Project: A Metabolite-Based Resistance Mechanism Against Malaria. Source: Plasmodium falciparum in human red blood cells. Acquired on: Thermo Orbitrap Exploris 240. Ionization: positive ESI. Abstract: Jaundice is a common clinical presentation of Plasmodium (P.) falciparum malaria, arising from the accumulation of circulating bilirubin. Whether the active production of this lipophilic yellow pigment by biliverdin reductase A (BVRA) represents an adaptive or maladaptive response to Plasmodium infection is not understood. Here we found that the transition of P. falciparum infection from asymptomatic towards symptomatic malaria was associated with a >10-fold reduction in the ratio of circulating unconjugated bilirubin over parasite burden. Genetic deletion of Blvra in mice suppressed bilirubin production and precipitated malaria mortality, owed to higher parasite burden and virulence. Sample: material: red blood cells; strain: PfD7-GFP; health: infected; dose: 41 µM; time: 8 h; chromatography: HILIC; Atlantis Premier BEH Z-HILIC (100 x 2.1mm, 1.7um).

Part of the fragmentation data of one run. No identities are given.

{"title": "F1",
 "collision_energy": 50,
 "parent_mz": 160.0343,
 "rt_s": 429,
 "mass_to_charge": [160.0345,95.0577,88.0758,73.0292,58.0650,56.0749],
 "height": [98,32,100,30,39,31]}

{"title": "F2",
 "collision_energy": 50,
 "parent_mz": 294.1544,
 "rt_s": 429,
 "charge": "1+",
 "mass_to_charge": [199.8780,192.2284,83.0564,70.0652],
 "height": [89,88,86,100]}

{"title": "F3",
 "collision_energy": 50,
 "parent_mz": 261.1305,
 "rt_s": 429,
 "mass_to_charge": [200.0655,148.9412,133.9375,115.0230,88.1033,70.0651,60.0101],
 "height": [62,66,61,62,63,100,61]}

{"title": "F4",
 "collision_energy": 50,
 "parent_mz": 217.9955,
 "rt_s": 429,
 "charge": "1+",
 "mass_to_charge": [100.9613,61.9554,56.0730,56.0457],
 "height": [91,75,100,88]}

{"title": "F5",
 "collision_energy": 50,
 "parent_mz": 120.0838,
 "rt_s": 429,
 "mass_to_charge": [120.0840,74.0785,73.0752],
 "height": [53,85,100]}

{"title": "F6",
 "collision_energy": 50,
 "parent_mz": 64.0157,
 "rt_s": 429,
 "mass_to_charge": [61.6256,61.4535,60.8911,60.4125,59.9228,57.8304,55.2967,54.9833,53.4979,53.4132,53.0449,51.8450,49.0826,48.1218,45.8709,43.8478,43.5686,42.9812,42.6242,42.0903,41.0233],
 "height": [80,80,80,95,100,85,87,75,89,85,94,96,82,84,91,85,82,69,79,79,90]}

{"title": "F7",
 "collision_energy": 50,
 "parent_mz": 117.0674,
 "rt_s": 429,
 "mass_to_charge": [71.0684,70.0651],
 "height": [100,29]}

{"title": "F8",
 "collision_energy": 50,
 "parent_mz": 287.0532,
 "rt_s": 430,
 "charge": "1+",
 "mass_to_charge": [241.0553,180.0827,177.0679,107.0394,70.0651],
 "height": [44,52,94,33,100]}

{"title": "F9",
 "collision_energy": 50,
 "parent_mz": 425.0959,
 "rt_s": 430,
 "mass_to_charge": [310.0346,308.0193,292.7400,194.9696],
 "height": [100,86,65,91]}

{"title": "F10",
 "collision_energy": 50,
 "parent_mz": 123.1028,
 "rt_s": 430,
 "mass_to_charge": [80.0496,76.0942,74.0786,59.0677],
 "height": [35,100,65,19]}

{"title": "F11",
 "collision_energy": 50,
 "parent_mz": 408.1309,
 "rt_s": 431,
 "mass_to_charge": [307.4741,125.9759,86.5679,70.6820,62.5616,54.2423,51.9164],
 "height": [100,91,93,78,88,83,79]}

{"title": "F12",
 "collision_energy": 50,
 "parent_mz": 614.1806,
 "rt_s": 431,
 "mass_to_charge": [614.1851,555.1707,496.1557,495.1422],
 "height": [100,57,67,39]}

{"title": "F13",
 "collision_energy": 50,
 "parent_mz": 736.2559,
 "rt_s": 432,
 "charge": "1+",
 "mass_to_charge": [616.1743,557.1604,498.1489,497.1426],
 "height": [91,100,46,48]}

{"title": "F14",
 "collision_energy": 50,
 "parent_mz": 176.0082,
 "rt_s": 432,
 "mass_to_charge": [80.8029,58.2730,48.8167],
 "height": [100,100,93]}

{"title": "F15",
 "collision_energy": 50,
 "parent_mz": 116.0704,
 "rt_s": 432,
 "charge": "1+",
 "mass_to_charge": [116.0705,70.0651],
 "height": [35,100]}

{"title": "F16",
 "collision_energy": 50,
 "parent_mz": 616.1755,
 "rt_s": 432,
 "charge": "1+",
 "mass_to_charge": [616.1762,557.1628,498.1497,497.2348,497.1421,496.1347,483.1249,482.1179,481.1101,468.1030,467.0970],
 "height": [100,80,86,3,51,3,15,9,3,4,4]}

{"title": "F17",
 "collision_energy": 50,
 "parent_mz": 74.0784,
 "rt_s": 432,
 "mass_to_charge": [57.0698,56.0494,46.0651],
 "height": [6,6,100]}

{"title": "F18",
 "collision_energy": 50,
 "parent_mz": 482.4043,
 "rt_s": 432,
 "mass_to_charge": [375.6993,209.2406,175.9845,162.8722,159.0088,89.0597],
 "height": [50,51,48,56,48,100]}

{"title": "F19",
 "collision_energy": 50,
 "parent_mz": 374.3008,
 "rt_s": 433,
 "mass_to_charge": [186.4137,101.1404,100.7874],
 "height": [100,92,85]}

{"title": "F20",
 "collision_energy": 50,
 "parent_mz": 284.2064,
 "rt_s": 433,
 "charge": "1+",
 "mass_to_charge": [238.1326,164.7258,98.4283,58.8331],
 "height": [88,91,92,100]}

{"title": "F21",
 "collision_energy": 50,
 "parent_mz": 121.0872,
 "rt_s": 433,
 "mass_to_charge": [121.0873,74.0785],
 "height": [38,100]}

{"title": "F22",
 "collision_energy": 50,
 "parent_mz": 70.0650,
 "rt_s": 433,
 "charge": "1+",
 "mass_to_charge": [70.0651],
 "height": [100]}

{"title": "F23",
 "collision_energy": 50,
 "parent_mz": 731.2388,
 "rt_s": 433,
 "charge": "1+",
 "mass_to_charge": [616.1774,557.1667,498.1539,497.1455,309.7719,90.9993],
 "height": [100,72,36,53,23,27]}

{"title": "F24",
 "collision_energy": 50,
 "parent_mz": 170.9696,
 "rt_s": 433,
 "mass_to_charge": [89.0706,72.0445,55.0540,46.0651],
 "height": [45,93,36,100]}

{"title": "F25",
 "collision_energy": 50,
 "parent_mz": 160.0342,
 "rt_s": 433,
 "mass_to_charge": [108.0488,104.9580,88.0761,72.0809,56.9437],
 "height": [69,55,100,68,69]}

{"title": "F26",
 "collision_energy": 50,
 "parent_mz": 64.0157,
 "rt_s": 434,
 "mass_to_charge": [62.4899,50.9413],
 "height": [100,94]}

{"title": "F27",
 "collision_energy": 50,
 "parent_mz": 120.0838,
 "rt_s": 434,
 "mass_to_charge": [120.0832,74.0786,73.0751,69.0193],
 "height": [27,69,100,16]}

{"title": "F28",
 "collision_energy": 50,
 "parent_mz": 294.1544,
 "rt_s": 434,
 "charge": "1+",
 "mass_to_charge": [184.1533,166.6673,88.6364,64.5614,52.5628],
 "height": [100,91,91,94,93]}

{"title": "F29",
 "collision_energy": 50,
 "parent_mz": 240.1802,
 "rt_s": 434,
 "mass_to_charge": [132.2424,117.8629,105.8748,95.4971],
 "height": [85,87,100,95]}

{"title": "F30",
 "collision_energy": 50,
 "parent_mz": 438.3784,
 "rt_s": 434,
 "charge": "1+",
 "mass_to_charge": [163.2971,83.6415],
 "height": [100,95]}

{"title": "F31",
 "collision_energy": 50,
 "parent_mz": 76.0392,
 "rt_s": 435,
 "mass_to_charge": [76.0392,59.0677],
 "height": [100,77]}

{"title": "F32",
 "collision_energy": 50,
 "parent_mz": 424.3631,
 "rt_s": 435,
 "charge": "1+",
 "mass_to_charge": [328.7841,272.9919,236.0427,222.9779,89.0595],
 "height": [86,76,84,85,100]}

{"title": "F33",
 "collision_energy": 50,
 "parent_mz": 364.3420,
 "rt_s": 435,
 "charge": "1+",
 "mass_to_charge": [334.1296,184.6182,126.8561,124.6805,94.6354],
 "height": [89,100,88,83,88]}

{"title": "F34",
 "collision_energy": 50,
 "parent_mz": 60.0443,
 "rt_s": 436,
 "mass_to_charge": [60.0443,43.0178,42.0338],
 "height": [100,39,1]}

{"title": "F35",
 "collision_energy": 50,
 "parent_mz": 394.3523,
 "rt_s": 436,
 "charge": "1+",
 "mass_to_charge": [336.9240,323.2569,204.1577,127.0596,89.0602],
 "height": [68,93,63,84,100]}

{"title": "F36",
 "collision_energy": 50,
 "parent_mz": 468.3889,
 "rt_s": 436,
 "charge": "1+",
 "mass_to_charge": [268.7419,245.0603,89.0597,51.0524],
 "height": [93,89,100,96]}

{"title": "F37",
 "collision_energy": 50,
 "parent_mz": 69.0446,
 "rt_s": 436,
 "mass_to_charge": [69.0446,50.9051],
 "height": [100,11]}

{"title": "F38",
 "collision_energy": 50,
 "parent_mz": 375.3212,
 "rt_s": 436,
 "mass_to_charge": [366.0064,364.4213,330.9484,314.7505,238.7570,56.0685],
 "height": [84,93,100,93,87,84]}

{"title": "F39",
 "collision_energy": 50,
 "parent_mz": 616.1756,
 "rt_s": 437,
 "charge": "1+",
 "mass_to_charge": [616.1760,557.1630,498.1497,497.1419,496.1353,483.1249,482.1176,481.1071,468.1018,467.0975],
 "height": [100,75,72,50,3,12,8,2,5,3]}

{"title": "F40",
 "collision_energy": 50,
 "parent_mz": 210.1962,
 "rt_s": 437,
 "mass_to_charge": [180.5153,139.1224,56.9490,56.8521],
 "height": [85,100,82,85]}

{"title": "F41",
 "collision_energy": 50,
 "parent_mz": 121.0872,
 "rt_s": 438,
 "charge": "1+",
 "mass_to_charge": [121.0872,74.0785,52.9934],
 "height": [29,100,3]}

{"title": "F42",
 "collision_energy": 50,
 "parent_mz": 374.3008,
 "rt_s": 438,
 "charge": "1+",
 "mass_to_charge": [248.8096,241.6075,184.2270,103.6206,81.7774,68.7351,67.8001,53.8342,51.1950],
 "height": [93,93,96,100,94,96,97,87,91]}

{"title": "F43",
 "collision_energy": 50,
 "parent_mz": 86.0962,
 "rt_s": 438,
 "mass_to_charge": [86.0964,69.0701],
 "height": [100,28]}

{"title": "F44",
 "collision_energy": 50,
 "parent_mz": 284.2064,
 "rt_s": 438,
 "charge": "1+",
 "mass_to_charge": [146.8790,130.3598,96.7507,80.0547,79.1501,66.7800],
 "height": [93,89,91,95,90,100]}

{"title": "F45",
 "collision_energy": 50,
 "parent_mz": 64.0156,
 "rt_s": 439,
 "mass_to_charge": [51.4627,45.0365,42.6815],
 "height": [100,88,79]}

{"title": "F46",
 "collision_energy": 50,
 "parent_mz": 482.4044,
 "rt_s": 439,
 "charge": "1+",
 "mass_to_charge": [253.7394,89.2174,53.7450],
 "height": [100,88,87]}

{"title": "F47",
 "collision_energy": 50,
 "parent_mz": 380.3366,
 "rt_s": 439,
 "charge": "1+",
 "mass_to_charge": [131.2542,123.2311,60.0283],
 "height": [100,94,99]}

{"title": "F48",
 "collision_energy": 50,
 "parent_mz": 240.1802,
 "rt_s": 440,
 "mass_to_charge": [204.3475,62.6287,58.0652,51.6358,51.0762],
 "height": [54,56,100,61,68]}

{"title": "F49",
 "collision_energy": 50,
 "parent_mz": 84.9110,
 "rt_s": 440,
 "mass_to_charge": [84.9111,64.2937,58.7897,50.8963,46.3426,40.4906],
 "height": [100,3,2,2,2,2]}

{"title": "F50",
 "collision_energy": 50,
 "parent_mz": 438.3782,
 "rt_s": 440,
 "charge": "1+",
 "mass_to_charge": [114.1458,57.4422,50.6835],
 "height": [89,81,100]}

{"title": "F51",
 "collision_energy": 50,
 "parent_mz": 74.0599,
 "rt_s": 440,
 "mass_to_charge": [74.0599,46.0650],
 "height": [8,100]}

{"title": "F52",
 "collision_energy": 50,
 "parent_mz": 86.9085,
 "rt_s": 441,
 "mass_to_charge": [86.9085,68.1933,61.6801],
 "height": [100,3,4]}

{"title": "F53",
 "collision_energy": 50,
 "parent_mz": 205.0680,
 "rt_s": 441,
 "mass_to_charge": [205.0677,128.3157,72.9685,70.1847,65.8215,55.3852],
 "height": [95,96,93,96,96,100]}

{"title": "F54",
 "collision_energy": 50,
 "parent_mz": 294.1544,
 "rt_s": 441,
 "mass_to_charge": [135.7828,113.6775,95.1979,77.1085,59.0191,51.6912],
 "height": [100,82,83,89,99,90]}

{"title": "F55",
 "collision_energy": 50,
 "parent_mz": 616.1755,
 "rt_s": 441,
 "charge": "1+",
 "mass_to_charge": [616.1757,557.1636,498.1506,498.0570,497.1409,496.1396,483.1263,482.1175,468.0986],
 "height": [100,81,91,3,53,4,15,7,5]}

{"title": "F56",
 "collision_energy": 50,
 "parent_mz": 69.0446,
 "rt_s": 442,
 "mass_to_charge": [69.0447,59.1486,53.0671,45.4944],
 "height": [100,9,9,8]}

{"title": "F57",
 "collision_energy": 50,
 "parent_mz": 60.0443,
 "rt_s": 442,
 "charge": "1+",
 "mass_to_charge": [60.0444,43.0178,42.0337],
 "height": [100,36,2]}

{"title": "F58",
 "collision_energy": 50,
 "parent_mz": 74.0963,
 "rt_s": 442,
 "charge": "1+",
 "mass_to_charge": [74.0964,46.0651],
 "height": [100,10]}

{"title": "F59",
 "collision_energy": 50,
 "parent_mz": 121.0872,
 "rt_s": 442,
 "mass_to_charge": [121.0877,110.9253,106.0719,74.0785,45.9615],
 "height": [28,6,6,100,6]}

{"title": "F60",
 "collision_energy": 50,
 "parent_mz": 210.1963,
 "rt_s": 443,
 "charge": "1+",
 "mass_to_charge": [93.0059,59.0252],
 "height": [100,95]}

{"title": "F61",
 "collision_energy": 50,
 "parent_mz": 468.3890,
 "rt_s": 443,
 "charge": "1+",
 "mass_to_charge": [404.1612,385.5743,113.2368,68.1368,64.1172,59.2839,51.9066],
 "height": [98,94,87,100,95,92,95]}

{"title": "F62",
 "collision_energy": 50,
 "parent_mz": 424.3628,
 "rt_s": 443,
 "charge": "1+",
 "mass_to_charge": [344.5662,212.3258,115.2835,78.1337,57.2446],
 "height": [80,75,100,85,87]}

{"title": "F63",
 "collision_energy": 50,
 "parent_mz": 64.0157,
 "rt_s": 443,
 "mass_to_charge": [60.6268,60.4825,58.8448,54.5258,54.4597,52.5571,50.8497,49.9665,49.2106,43.4921,43.2753,42.3707,41.7360,41.4993,41.1033,40.8353],
 "height": [80,93,89,82,98,85,84,81,95,85,79,94,96,100,84,80]}
